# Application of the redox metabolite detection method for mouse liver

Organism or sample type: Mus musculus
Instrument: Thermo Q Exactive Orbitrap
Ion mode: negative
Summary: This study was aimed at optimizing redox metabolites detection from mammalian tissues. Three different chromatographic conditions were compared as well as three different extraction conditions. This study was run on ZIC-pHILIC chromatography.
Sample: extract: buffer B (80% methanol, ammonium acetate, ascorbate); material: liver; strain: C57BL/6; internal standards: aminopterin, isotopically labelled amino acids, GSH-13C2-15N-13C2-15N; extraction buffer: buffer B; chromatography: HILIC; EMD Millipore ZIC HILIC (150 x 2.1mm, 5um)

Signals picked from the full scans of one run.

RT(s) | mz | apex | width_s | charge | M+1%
532 | 347.075 | 1.8e4 | 3 | - | -
533 | 287.011 | 5.9e4 | 4 | - | -
533 | 337.206 | 2.6e4 | 13 | - | -
533 | 321.211 | 1.9e4 | 6 | - | -
533 | 149.046 | 1.1e5 | 28 | - | -
533 | 361.008 | 1.0e5 | 12 | 1 | 13
533 | 130.062 | 8.3e4 | 16 | - | -
533 | 417.188 | 7.1e4 | 15 | - | -
533 | 185.009 | 4.9e4 | 6 | - | -
533 | 97.030 | 4.6e4 | 43 | - | -
533 | 491.232 | 3.0e4 | 4 | - | -
533 | 170.997 | 2.9e4 | 7 | - | -
533 | 376.969 | 2.6e4 | 4 | - | -
533 | 137.967 | 2.6e4 | 12 | - | -
533 | 142.051 | 2.6e4 | 11 | - | -
533 | 505.248 | 2.1e4 | 17 | - | -
533 | 438.985 | 2.0e4 | 7 | - | -
533 | 342.133 | 1.9e4 | 6 | - | -
533 | 291.161 | 1.8e4 | 7 | - | -
535 | 322.083 | 1.1e5 | 13 | - | -
535 | 445.083 | 6.2e4 | 10 | - | -
535 | 360.123 | 3.4e4 | 18 | - | -
535 | 360.012 | 2.2e4 | 12 | - | -
535 | 347.076 | 1.9e4 | 3 | - | -
535 | 96.977 | 1.1e5 | 12 | - | -
535 | 218.010 | 1.1e5 | 21 | - | -
535 | 322.022 | 6.3e4 | 6 | - | -
535 | 106.981 | 5.4e4 | 6 | - | -
535 | 191.995 | 4.3e4 | 10 | - | -
535 | 555.156 | 4.1e4 | 11 | - | -
535 | 695.102 | 3.6e4 | 6 | - | -
535 | 133.014 | 2.1e4 | 7 | - | -
535 | 251.165 | 2.0e4 | 7 | - | -
535 | 788.094 | 2.0e4 | 9 | - | -
535 | 267.144 | 2.0e4 | 6 | - | -
535 | 226.997 | 1.9e4 | 6 | - | -
535 | 397.227 | 1.9e4 | 11 | - | -
535 | 515.035 | 1.8e4 | 7 | - | -
536 | 381.543 | 7.0e4 | 13 | - | -
536 | 640.052 | 4.1e4 | 12 | - | -
536 | 382.049 | 1.0e5 | 9 | - | -
536 | 492.120 | 7.0e4 | 12 | - | -
536 | 253.002 | 6.9e4 | 15 | - | -
536 | 103.999 | 6.0e4 | 65 | - | -
536 | 548.101 | 4.6e4 | 12 | - | -
536 | 408.045 | 4.3e4 | 25 | - | -
536 | 564.998 | 3.7e4 | 6 | - | -
536 | 153.092 | 3.2e4 | 25 | - | -
536 | 413.135 | 3.1e4 | 4 | - | -
536 | 310.997 | 2.9e4 | 13 | - | -
536 | 157.051 | 2.7e4 | 32 | - | -
536 | 353.007 | 2.7e4 | 6 | - | -
536 | 251.096 | 2.4e4 | 6 | - | -
536 | 199.134 | 2.3e4 | 9 | - | -
536 | 554.160 | 2.2e4 | 7 | - | -
538 | 114.028 | 8.3e4 | 27 | - | -
538 | 83.014 | 7.7e4 | 10 | - | -
538 | 127.006 | 6.0e4 | 10 | - | -
538 | 234.697 | 4.8e4 | 10 | - | -
538 | 255.366 | 4.8e4 | 4 | - | -
538 | 315.023 | 4.8e4 | 4 | - | -
538 | 93.019 | 3.3e4 | 19 | - | -
538 | 277.059 | 2.8e4 | 12 | - | -
538 | 277.033 | 2.7e4 | 4 | - | -
538 | 382.115 | 2.3e4 | 9 | - | -
538 | 262.153 | 2.2e4 | 13 | - | -
538 | 246.098 | 2.2e4 | 13 | - | -
538 | 316.117 | 2.1e4 | 6 | - | -
538 | 491.123 | 1.9e4 | 6 | - | -
539 | 371.084 | 1.3e5 | 13 | - | -
539 | 256.096 | 1.2e5 | 13 | - | -
539 | 124.000 | 1.2e5 | 10 | - | -
539 | 138.020 | 9.8e4 | 300 | - | -
539 | 526.119 | 9.1e4 | 12 | 1 | 26
539 | 124.015 | 6.9e4 | 9 | - | -
539 | 123.970 | 5.5e4 | 7 | - | -
539 | 202.072 | 5.2e4 | 10 | - | -
539 | 365.079 | 5.0e4 | 11 | - | -
539 | 242.080 | 4.9e4 | 13 | - | -
539 | 232.925 | 4.7e4 | 5 | - | -
539 | 297.973 | 4.7e4 | 6 | - | -
539 | 145.123 | 4.6e4 | 57 | - | -
539 | 278.999 | 3.8e4 | 20 | - | -
539 | 107.050 | 3.6e4 | 6 | - | -
539 | 346.028 | 3.4e4 | 11 | - | -
539 | 223.134 | 2.4e4 | 10 | - | -
539 | 236.174 | 2.0e4 | 3 | - | -
539 | 397.080 | 1.9e4 | 10 | - | -
539 | 533.109 | 1.8e4 | 9 | - | -
540 | 286.060 | 1.0e5 | 6 | - | -
540 | 528.107 | 1.8e4 | 10 | - | -
541 | 378.073 | 5.3e4 | 12 | - | -
541 | 375.950 | 5.2e4 | 5 | - | -
541 | 328.117 | 3.8e4 | 12 | - | -
541 | 72.017 | 3.3e4 | 28 | - | -
541 | 603.159 | 2.7e4 | 10 | - | -
541 | 226.049 | 2.7e4 | 9 | - | -
541 | 128.997 | 2.6e4 | 19 | - | -
541 | 509.027 | 2.6e4 | 7 | - | -
541 | 419.997 | 2.1e4 | 6 | - | -
541 | 302.100 | 2.1e4 | 9 | - | -
542 | 424.034 | 9.5e4 | 15 | 1 | 18
542 | 721.104 | 1.2e5 | 13 | 1 | 28
542 | 374.054 | 8.9e4 | 13 | 1 | 25
542 | 596.086 | 8.2e4 | 10 | - | -
542 | 228.081 | 7.6e4 | 15 | - | -
542 | 319.048 | 7.6e4 | 12 | - | -
542 | 353.097 | 7.5e4 | 14 | - | -
542 | 106.981 | 6.2e4 | 12 | - | -
542 | 534.105 | 6.1e4 | 10 | - | -
542 | 231.099 | 5.2e4 | 13 | - | -
542 | 124.040 | 4.9e4 | 6 | - | -
542 | 78.959 | 4.8e4 | 13 | - | -
542 | 868.102 | 4.2e4 | 13 | - | -
542 | 123.991 | 3.9e4 | 6 | - | -
542 | 318.077 | 3.6e4 | 6 | - | -
542 | 306.067 | 3.3e4 | 16 | - | -
542 | 225.186 | 3.3e4 | 9 | - | -
542 | 367.053 | 2.9e4 | 9 | - | -
542 | 234.992 | 2.9e4 | 4 | - | -
542 | 381.085 | 2.9e4 | 10 | - | -
542 | 117.056 | 2.8e4 | 86 | - | -
542 | 86.516 | 2.7e4 | 12 | - | -
542 | 372.087 | 2.4e4 | 6 | - | -
542 | 441.052 | 2.2e4 | 10 | - | -
542 | 373.057 | 2.2e4 | 9 | - | -
542 | 495.049 | 2.1e4 | 7 | - | -
542 | 549.048 | 1.8e4 | 9 | - | -
543 | 619.073 | 2.5e4 | 12 | - | -
544 | 142.015 | 1.3e5 | 15 | - | -
544 | 358.047 | 1.1e5 | 10 | - | -
544 | 175.031 | 9.6e4 | 18 | - | -
544 | 197.022 | 9.2e4 | 15 | - | -
544 | 743.085 | 8.5e4 | 15 | - | -
544 | 193.036 | 7.6e4 | 24 | - | -
544 | 185.118 | 3.8e4 | 112 | - | -
544 | 102.028 | 3.3e4 | 6 | - | -
544 | 280.236 | 2.8e4 | 28 | - | -
544 | 335.096 | 2.7e4 | 4 | - | -
544 | 369.042 | 2.7e4 | 13 | - | -
544 | 634.036 | 2.3e4 | 15 | - | -
544 | 346.022 | 2.3e4 | 6 | - | -
544 | 506.125 | 2.1e4 | 7 | - | -
544 | 631.142 | 2.1e4 | 10 | - | -
544 | 251.025 | 2.0e4 | 15 | - | -
544 | 441.181 | 1.9e4 | 9 | - | -
544 | 399.096 | 1.9e4 | 16 | - | -
545 | 346.034 | 1.1e5 | 12 | - | -
545 | 618.070 | 1.0e5 | 16 | - | -
545 | 846.121 | 7.4e4 | 12 | - | -
545 | 360.046 | 6.2e4 | 10 | - | -
545 | 70.030 | 5.0e4 | 18 | - | -
545 | 473.077 | 4.6e4 | 6 | - | -
545 | 349.064 | 3.2e4 | 12 | - | -
545 | 159.103 | 3.1e4 | 6 | - | -
545 | 380.073 | 2.8e4 | 18 | - | -
545 | 551.123 | 2.5e4 | 7 | - | -
545 | 144.030 | 2.2e4 | 7 | - | -
545 | 131.072 | 2.2e4 | 9 | - | -
545 | 115.017 | 2.0e4 | 6 | - | -
547 | 624.069 | 1.3e5 | 12 | - | -
547 | 129.056 | 1.0e5 | 308 | - | -
547 | 96.978 | 1.0e5 | 18 | - | -
547 | 749.086 | 9.9e4 | 12 | - | -
547 | 175.018 | 8.2e4 | 9 | - | -
547 | 141.007 | 7.0e4 | 15 | - | -
547 | 411.984 | 6.4e4 | 19 | - | -
547 | 316.035 | 5.7e4 | 15 | - | -
547 | 304.980 | 4.3e4 | 5 | - | -
547 | 971.135 | 4.2e4 | 10 | - | -
547 | 373.017 | 4.1e4 | 4 | - | -
547 | 169.124 | 3.8e4 | 24 | - | -
547 | 85.017 | 3.5e4 | 6 | - | -
547 | 245.078 | 2.9e4 | 8 | - | -
547 | 250.020 | 2.4e4 | 3 | - | -
547 | 250.153 | 2.2e4 | 6 | - | -
547 | 537.006 | 1.9e4 | 13 | - | -
547 | 554.160 | 1.9e4 | 4 | - | -
547 | 349.045 | 1.8e4 | 6 | - | -
548 | 874.102 | 4.9e4 | 10 | - | -
548 | 123.009 | 4.2e4 | 52 | - | -
548 | 522.036 | 3.6e4 | 9 | - | -
548 | 113.061 | 3.5e4 | 90 | - | -
548 | 234.158 | 3.3e4 | 6 | - | -
548 | 396.007 | 3.3e4 | 12 | - | -
548 | 626.065 | 3.2e4 | 9 | - | -
548 | 199.098 | 2.7e4 | 28 | - | -
550 | 311.019 | 1.2e5 | 14 | - | -
550 | 646.051 | 8.7e4 | 11 | - | -
550 | 122.025 | 6.8e4 | 250 | - | -
550 | 109.041 | 6.6e4 | 27 | - | -
550 | 127.006 | 6.2e4 | 9 | - | -
550 | 396.019 | 5.5e4 | 12 | - | -
550 | 136.040 | 5.3e4 | 51 | - | -
550 | 197.976 | 4.5e4 | 18 | - | -
550 | 896.083 | 3.3e4 | 10 | - | -
550 | 668.032 | 2.8e4 | 12 | - | -
550 | 108.013 | 2.7e4 | 16 | - | -
550 | 294.134 | 2.2e4 | 4 | - | -
550 | 536.999 | 2.1e4 | 8 | - | -
550 | 239.065 | 1.8e4 | 10 | - | -
551 | 286.978 | 9.3e4 | 27 | - | -
551 | 374.037 | 7.7e4 | 10 | - | -
551 | 250.026 | 7.6e4 | 15 | - | -
551 | 253.057 | 6.8e4 | 22 | - | -
551 | 185.009 | 4.8e4 | 6 | - | -
551 | 523.029 | 4.0e4 | 13 | - | -
551 | 793.049 | 3.7e4 | 6 | - | -
551 | 93.018 | 3.7e4 | 6 | - | -
551 | 125.036 | 3.3e4 | 13 | - | -
551 | 326.129 | 2.3e4 | 9 | - | -
552 | 272.008 | 5.5e4 | 16 | - | -
553 | 124.016 | 7.2e4 | 16 | - | -
553 | 543.016 | 6.8e4 | 18 | 1 | 23
553 | 146.059 | 5.1e4 | 18 | - | -
553 | 306.985 | 3.0e4 | 4 | - | -
553 | 332.063 | 2.4e4 | 16 | - | -
553 | 207.990 | 2.3e4 | 10 | - | -
553 | 385.106 | 2.2e4 | 7 | - | -
553 | 364.089 | 1.8e4 | 3 | - | -
554 | 273.000 | 1.2e5 | 13 | - | -
554 | 333.001 | 6.1e4 | 13 | - | -
554 | 149.097 | 3.6e4 | 250 | - | -
554 | 564.999 | 3.4e4 | 12 | - | -
554 | 320.066 | 3.1e4 | 16 | - | -
554 | 159.030 | 3.1e4 | 33 | - | -
554 | 149.010 | 3.0e4 | 32 | - | -
554 | 558.982 | 2.7e4 | 9 | - | -
554 | 125.061 | 2.5e4 | 10 | - | -
554 | 159.066 | 2.4e4 | 14 | - | -
554 | 407.049 | 2.2e4 | 4 | - | -
554 | 275.041 | 2.1e4 | 10 | - | -
554 | 297.244 | 1.8e4 | 13 | - | -
554 | 433.975 | 1.8e4 | 7 | - | -
556 | 374.070 | 6.2e4 | 10 | - | -
556 | 313.071 | 6.0e4 | 11 | - | -
556 | 154.087 | 3.5e4 | 21 | - | -
556 | 166.023 | 3.1e4 | 48 | - | -
556 | 123.992 | 2.8e4 | 6 | - | -
556 | 168.949 | 2.4e4 | 10 | - | -
556 | 197.155 | 2.2e4 | 12 | - | -
556 | 225.150 | 2.1e4 | 15 | - | -
556 | 486.022 | 1.9e4 | 3 | - | -
557 | 267.072 | 8.0e4 | 14 | - | -
557 | 912.136 | 4.4e4 | 12 | - | -
557 | 220.147 | 4.2e4 | 18 | - | -
557 | 934.118 | 3.8e4 | 9 | - | -
557 | 73.570 | 3.5e4 | 15 | - | -
557 | 308.024 | 3.5e4 | 8 | - | -
557 | 211.134 | 3.2e4 | 29 | - | -
557 | 213.143 | 3.0e4 | 13 | - | -
557 | 273.008 | 2.4e4 | 18 | - | -
557 | 144.078 | 2.2e4 | 8 | - | -
557 | 401.947 | 2.0e4 | 8 | - | -
557 | 586.053 | 1.8e4 | 7 | - | -
559 | 297.973 | 6.8e4 | 10 | - | -
559 | 314.041 | 6.6e4 | 8 | - | -
559 | 439.056 | 5.2e4 | 10 | - | -
559 | 375.951 | 3.7e4 | 9 | - | -
559 | 310.997 | 3.3e4 | 14 | - | -
559 | 73.568 | 2.7e4 | 13 | - | -
559 | 265.164 | 2.6e4 | 8 | - | -
559 | 308.033 | 2.1e4 | 10 | - | -
559 | 449.109 | 2.0e4 | 11 | - | -
559 | 262.153 | 1.9e4 | 11 | - | -
560 | 335.053 | 3.6e4 | 9 | - | -
560 | 342.048 | 2.0e4 | 9 | - | -
560 | 809.103 | 7.3e4 | 11 | - | -
560 | 299.025 | 5.2e4 | 14 | - | -
560 | 123.902 | 4.9e4 | 21 | - | -
560 | 562.037 | 4.6e4 | 8 | - | -
560 | 313.113 | 4.5e4 | 8 | - | -
560 | 200.057 | 4.2e4 | 14 | - | -
560 | 201.020 | 3.8e4 | 15 | - | -
560 | 93.019 | 3.3e4 | 6 | - | -
560 | 208.985 | 2.9e4 | 6 | - | -
560 | 466.124 | 2.7e4 | 6 | - | -
560 | 600.071 | 2.6e4 | 6 | - | -
560 | 319.028 | 2.5e4 | 8 | - | -
560 | 354.033 | 2.1e4 | 5 | - | -
560 | 189.053 | 2.0e4 | 8 | - | -
560 | 214.049 | 1.9e4 | 8 | - | -
560 | 278.043 | 1.8e4 | 6 | - | -
561 | 684.088 | 4.4e4 | 11 | 1 | 42
562 | 475.056 | 9.7e4 | 8 | 1 | 16
562 | 121.041 | 8.8e4 | 53 | - | -
562 | 337.078 | 7.6e4 | 26 | - | -
562 | 203.020 | 5.9e4 | 33 | - | -
562 | 207.036 | 5.8e4 | 8 | - | -
562 | 113.036 | 5.7e4 | 18 | - | -
562 | 578.089 | 4.9e4 | 7 | - | -
562 | 187.109 | 3.7e4 | 9 | - | -
562 | 269.964 | 3.0e4 | 6 | - | -
562 | 74.994 | 2.5e4 | 44 | - | -
562 | 239.202 | 2.5e4 | 36 | - | -
562 | 210.039 | 2.5e4 | 9 | - | -
562 | 269.212 | 2.1e4 | 8 | - | -
562 | 173.046 | 2.1e4 | 26 | - | -
562 | 254.698 | 2.1e4 | 5 | - | -
562 | 469.038 | 1.9e4 | 5 | - | -
562 | 261.073 | 1.8e4 | 11 | - | -
563 | 172.143 | 4.1e4 | 191 | - | -
563 | 496.110 | 3.6e4 | 6 | - | -
563 | 265.083 | 3.1e4 | 8 | - | -
563 | 377.003 | 3.0e4 | 11 | - | -
563 | 325.097 | 3.0e4 | 14 | - | -
563 | 183.103 | 2.9e4 | 23 | - | -
563 | 161.057 | 2.2e4 | 6 | - | -
563 | 167.038 | 2.2e4 | 21 | - | -
563 | 227.129 | 2.0e4 | 17 | - | -
563 | 341.109 | 2.0e4 | 15 | - | -
563 | 299.099 | 2.0e4 | 12 | - | -
563 | 188.939 | 1.9e4 | 6 | - | -
563 | 173.958 | 1.9e4 | 12 | - | -
563 | 291.161 | 1.9e4 | 15 | - | -
563 | 170.082 | 1.8e4 | 8 | - | -
563 | 222.915 | 1.8e4 | 6 | - | -
565 | 96.977 | 8.2e4 | 6 | - | -
565 | 372.023 | 7.7e4 | 19 | - | -
565 | 969.192 | 5.4e4 | 8 | - | -
565 | 74.025 | 5.0e4 | 9 | - | -
565 | 782.144 | 3.4e4 | 11 | - | -
565 | 695.079 | 2.9e4 | 17 | - | -
565 | 163.113 | 2.6e4 | 20 | - | -
565 | 90.028 | 2.3e4 | 8 | - | -
565 | 493.089 | 2.0e4 | 14 | - | -
565 | 168.013 | 1.9e4 | 6 | - | -
565 | 253.145 | 1.9e4 | 6 | - | -
565 | 325.078 | 1.8e4 | 11 | - | -
566 | 366.005 | 5.0e4 | 20 | - | -
566 | 760.163 | 3.4e4 | 9 | - | -
566 | 107.050 | 3.2e4 | 48 | - | -
566 | 198.990 | 3.1e4 | 11 | - | -
566 | 201.113 | 2.6e4 | 15 | - | -
566 | 236.174 | 2.1e4 | 3 | - | -
567 | 351.044 | 3.4e4 | 15 | - | -
568 | 653.142 | 5.0e4 | 12 | 1 | 20
568 | 306.111 | 3.7e4 | 9 | - | -
568 | 166.041 | 3.1e4 | 61 | - | -
568 | 153.092 | 2.8e4 | 173 | - | -
568 | 223.134 | 2.8e4 | 12 | - | -
568 | 140.035 | 2.6e4 | 29 | - | -
568 | 159.103 | 2.5e4 | 42 | - | -
568 | 114.056 | 2.5e4 | 9 | - | -
568 | 93.019 | 2.5e4 | 6 | - | -
568 | 287.064 | 2.2e4 | 4 | - | -
568 | 128.997 | 2.0e4 | 15 | - | -
569 | 410.051 | 5.1e4 | 15 | - | -
569 | 306.053 | 1.2e5 | 12 | - | -
569 | 344.033 | 1.1e5 | 19 | 1 | 15
569 | 135.541 | 9.7e4 | 17 | - | -
569 | 651.113 | 9.0e4 | 13 | 1 | 24
569 | 273.092 | 8.4e4 | 11 | - | -
569 | 254.078 | 7.9e4 | 14 | - | -
569 | 330.055 | 7.1e4 | 15 | - | -
569 | 153.533 | 6.4e4 | 14 | - | -
569 | 160.007 | 5.7e4 | 12 | - | -
569 | 350.029 | 3.5e4 | 17 | - | -
569 | 321.130 | 3.5e4 | 5 | - | -
569 | 262.087 | 3.3e4 | 9 | - | -
569 | 618.255 | 3.3e4 | 12 | 1 | 29
569 | 306.135 | 3.0e4 | 5 | - | -
569 | 213.143 | 2.7e4 | 12 | - | -
569 | 659.122 | 2.7e4 | 15 | - | -
569 | 70.574 | 2.6e4 | 14 | - | -
569 | 163.040 | 2.2e4 | 14 | - | -
569 | 153.033 | 2.2e4 | 8 | - | -
569 | 680.113 | 2.1e4 | 15 | 1 | 51
569 | 305.937 | 2.1e4 | 8 | - | -
569 | 356.060 | 1.9e4 | 12 | - | -
571 | 143.046 | 1.0e5 | 14 | - | -
571 | 153.067 | 8.4e4 | 12 | - | -
571 | 76.521 | 8.2e4 | 14 | - | -
571 | 673.093 | 7.5e4 | 14 | 1 | 33
571 | 177.034 | 7.1e4 | 15 | - | -
571 | 964.214 | 6.9e4 | 12 | - | -
571 | 615.159 | 6.4e4 | 10 | 1 | 29
571 | 179.046 | 6.4e4 | 18 | - | -
571 | 171.078 | 3.5e4 | 24 | - | -
571 | 986.193 | 3.3e4 | 12 | - | -
571 | 306.141 | 2.5e4 | 12 | - | -
571 | 199.134 | 2.5e4 | 12 | - | -
571 | 159.066 | 2.4e4 | 6 | - | -
571 | 307.098 | 2.3e4 | 6 | - | -
571 | 306.020 | 2.2e4 | 8 | - | -
571 | 231.045 | 2.2e4 | 10 | - | -
571 | 70.573 | 2.1e4 | 12 | - | -
571 | 144.013 | 1.8e4 | 8 | - | -
572 | 153.997 | 1.2e5 | 36 | - | -
572 | 378.098 | 9.5e4 | 11 | - | -
572 | 96.977 | 9.4e4 | 11 | - | -
572 | 74.025 | 8.7e4 | 8 | - | -
572 | 318.047 | 4.1e4 | 12 | - | -
572 | 980.181 | 3.7e4 | 12 | - | -
572 | 210.089 | 3.5e4 | 14 | - | -
572 | 460.025 | 3.5e4 | 8 | - | -
572 | 192.043 | 3.1e4 | 15 | - | -
572 | 593.145 | 3.0e4 | 9 | - | -
572 | 93.019 | 2.9e4 | 8 | - | -
572 | 298.047 | 2.8e4 | 18 | - | -
